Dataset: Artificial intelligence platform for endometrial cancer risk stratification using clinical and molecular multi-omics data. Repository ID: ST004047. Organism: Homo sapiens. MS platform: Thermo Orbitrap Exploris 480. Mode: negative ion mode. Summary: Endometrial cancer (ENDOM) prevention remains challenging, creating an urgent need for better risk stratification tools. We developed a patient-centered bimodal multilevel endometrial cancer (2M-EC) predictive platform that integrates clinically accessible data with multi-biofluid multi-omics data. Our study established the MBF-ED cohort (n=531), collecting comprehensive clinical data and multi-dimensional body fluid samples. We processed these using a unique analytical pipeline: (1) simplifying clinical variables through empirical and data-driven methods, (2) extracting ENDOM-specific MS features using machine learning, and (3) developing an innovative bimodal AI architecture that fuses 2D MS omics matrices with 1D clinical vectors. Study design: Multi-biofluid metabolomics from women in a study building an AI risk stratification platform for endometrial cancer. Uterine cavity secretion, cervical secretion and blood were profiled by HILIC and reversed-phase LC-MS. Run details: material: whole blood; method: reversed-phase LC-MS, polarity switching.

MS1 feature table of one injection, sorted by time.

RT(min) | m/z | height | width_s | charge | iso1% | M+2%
5.48 | 158.061 | 7.0e5 | 4 | - | - | -
5.50 | 183.005 | 2.5e6 | 5 | 1 | 5 | -
5.50 | 241.108 | 6.5e5 | 5 | - | - | -
5.51 | 314.056 | 3.0e6 | 12 | 2 | 26 | -
5.51 | 462.177 | 2.4e6 | 5 | 1 | 27 | -
5.51 | 183.103 | 9.3e5 | 5 | 1 | 15 | -
5.51 | 629.118 | 8.6e5 | 9 | 1 | 31 | -
5.52 | 445.208 | 1.1e6 | 4 | 1 | 23 | -
5.52 | 78.959 | 1.1e6 | 6 | - | - | -
5.52 | 449.109 | 7.3e5 | 5 | - | - | -
5.52 | 651.100 | 7.0e5 | 11 | 1 | 29 | -
5.53 | 294.113 | 4.5e6 | 7 | 2 | 30 | -
5.53 | 143.108 | 1.7e6 | 4 | 1 | 13 | -
5.53 | 138.020 | 1.1e6 | 4 | - | - | -
5.53 | 229.018 | 6.9e5 | 5 | - | - | -
5.53 | 439.070 | 6.2e5 | 17 | - | - | -
5.53 | 637.084 | 5.8e5 | 14 | 1 | 31 | -
5.54 | 145.087 | 4.5e6 | 4 | 1 | 7 | -
5.54 | 307.048 | 3.5e6 | 17 | 2 | 33 | -
5.54 | 155.071 | 1.0e6 | 9 | - | - | -
5.54 | 173.118 | 8.4e5 | 5 | - | - | -
5.54 | 615.103 | 6.8e5 | 17 | - | - | -
5.55 | 365.125 | 3.2e6 | 3 | 1 | 19 | -
5.55 | 433.114 | 1.7e6 | 5 | 1 | 20 | -
5.55 | 255.087 | 6.6e5 | 5 | - | - | -
5.56 | 380.665 | 3.7e6 | 4 | 2 | 38 | -
5.56 | 194.046 | 1.8e6 | 5 | 1 | 11 | -
5.56 | 329.114 | 9.3e5 | 4 | 1 | 15 | -
5.56 | 267.114 | 5.7e5 | 5 | - | - | -
5.57 | 232.995 | 1.7e6 | 5 | 1 | 8 | 9
5.57 | 203.129 | 1.2e6 | 4 | - | - | -
5.57 | 331.130 | 1.1e6 | 4 | 1 | 26 | -
5.57 | 453.176 | 1.1e6 | 4 | 1 | 33 | -
5.57 | 226.018 | 8.8e5 | 5 | - | - | -
5.57 | 597.208 | 7.6e5 | 3 | 1 | 25 | 31
5.57 | 311.104 | 6.0e5 | 4 | 1 | 28 | -
5.58 | 437.150 | 3.5e6 | 4 | 1 | 26 | 31
5.58 | 531.221 | 2.9e6 | 4 | 1 | 32 | 7
5.58 | 615.246 | 1.5e6 | 7 | 1 | 43 | 11
5.58 | 561.232 | 1.2e6 | 4 | 1 | 32 | -
5.58 | 621.253 | 9.9e5 | 4 | 1 | 34 | -
5.58 | 445.190 | 7.8e5 | 6 | 1 | 27 | -
5.58 | 217.108 | 6.2e5 | 5 | - | - | -
5.58 | 637.228 | 5.6e5 | 6 | 1 | 29 | -
5.60 | 431.229 | 1.1e6 | 4 | 1 | 24 | -
5.61 | 389.091 | 3.3e6 | 4 | 1 | 18 | -
5.61 | 451.137 | 2.7e6 | 3 | - | - | -
5.61 | 470.147 | 7.2e5 | 5 | 1 | 23 | -
5.62 | 462.177 | 2.1e6 | 3 | 1 | 22 | -
5.62 | 415.095 | 1.2e6 | 4 | - | - | -
5.62 | 150.002 | 1.1e6 | 4 | - | - | -
5.62 | 607.274 | 1.0e6 | 4 | 1 | 41 | -
5.62 | 289.102 | 9.4e5 | 4 | 1 | 20 | -
5.62 | 333.091 | 8.0e5 | 4 | 1 | 16 | -
5.62 | 467.172 | 7.8e5 | 4 | 1 | 28 | -
5.63 | 214.145 | 3.9e6 | 4 | 1 | 14 | -
5.63 | 192.049 | 3.1e6 | 4 | 1 | 11 | -
5.63 | 283.119 | 2.4e6 | 4 | 1 | 16 | -
5.63 | 422.182 | 1.8e6 | 4 | 1 | 22 | -
5.63 | 395.163 | 8.4e5 | 3 | - | - | -
5.63 | 327.160 | 6.7e5 | 4 | - | - | -
5.63 | 253.106 | 6.0e5 | 5 | - | - | -
5.63 | 419.208 | 5.7e5 | 4 | - | - | -
5.64 | 221.079 | 1.3e6 | 4 | - | - | -
5.64 | 245.012 | 1.2e6 | 3 | - | - | -
5.64 | 239.129 | 6.0e5 | 5 | - | - | -
5.64 | 215.012 | 5.9e5 | 5 | - | - | -
5.65 | 199.098 | 5.9e6 | 4 | 1 | 11 | -
5.65 | 383.153 | 3.8e6 | 5 | 1 | 23 | -
5.65 | 407.139 | 6.7e5 | 4 | 1 | 25 | 29
5.65 | 453.126 | 6.1e5 | 4 | 1 | 23 | -
5.66 | 515.286 | 3.9e6 | 4 | 1 | 27 | 8
5.66 | 479.229 | 2.3e6 | 4 | 1 | 28 | -
5.66 | 427.064 | 7.8e5 | 7 | 1 | 26 | -
5.67 | 119.050 | 2.9e6 | 5 | 1 | 7 | -
5.67 | 126.996 | 2.4e6 | 7 | - | - | -
5.67 | 494.193 | 1.6e6 | 4 | 1 | 29 | -
5.67 | 96.970 | 1.3e6 | 18 | - | - | -
5.67 | 313.119 | 1.0e6 | 5 | - | - | -
5.67 | 283.985 | 9.1e5 | 5 | - | - | -
5.67 | 128.993 | 8.0e5 | 7 | - | - | -
5.68 | 185.001 | 2.8e6 | 6 | 1 | 11 | 36
5.68 | 130.066 | 2.8e6 | 4 | 1 | 9 | -
5.68 | 509.239 | 7.7e5 | 4 | - | - | -
5.70 | 387.026 | 1.1e6 | 86 | - | - | -
5.70 | 410.164 | 9.2e5 | 4 | 1 | 28 | -
5.70 | 351.054 | 8.8e5 | 5 | 1 | 22 | -
5.70 | 525.234 | 7.9e5 | 4 | 1 | 37 | -
5.70 | 157.087 | 6.9e5 | 5 | - | - | -
5.70 | 221.009 | 6.6e5 | 5 | - | - | -
5.71 | 245.139 | 1.0e6 | 4 | 1 | 15 | -
5.71 | 242.989 | 8.5e5 | 9 | - | - | -
5.72 | 100.934 | 5.4e6 | 41 | - | - | -
5.72 | 424.198 | 3.6e6 | 4 | 1 | 23 | -
5.72 | 185.118 | 2.2e6 | 4 | 1 | 11 | -
5.72 | 451.137 | 2.1e6 | 3 | 1 | 21 | -
5.72 | 387.185 | 2.1e6 | 4 | 1 | 26 | -
5.72 | 397.179 | 2.0e6 | 4 | 1 | 24 | 35
5.72 | 407.207 | 1.7e6 | 4 | 1 | 20 | -
5.72 | 297.150 | 1.4e6 | 4 | 1 | 20 | -
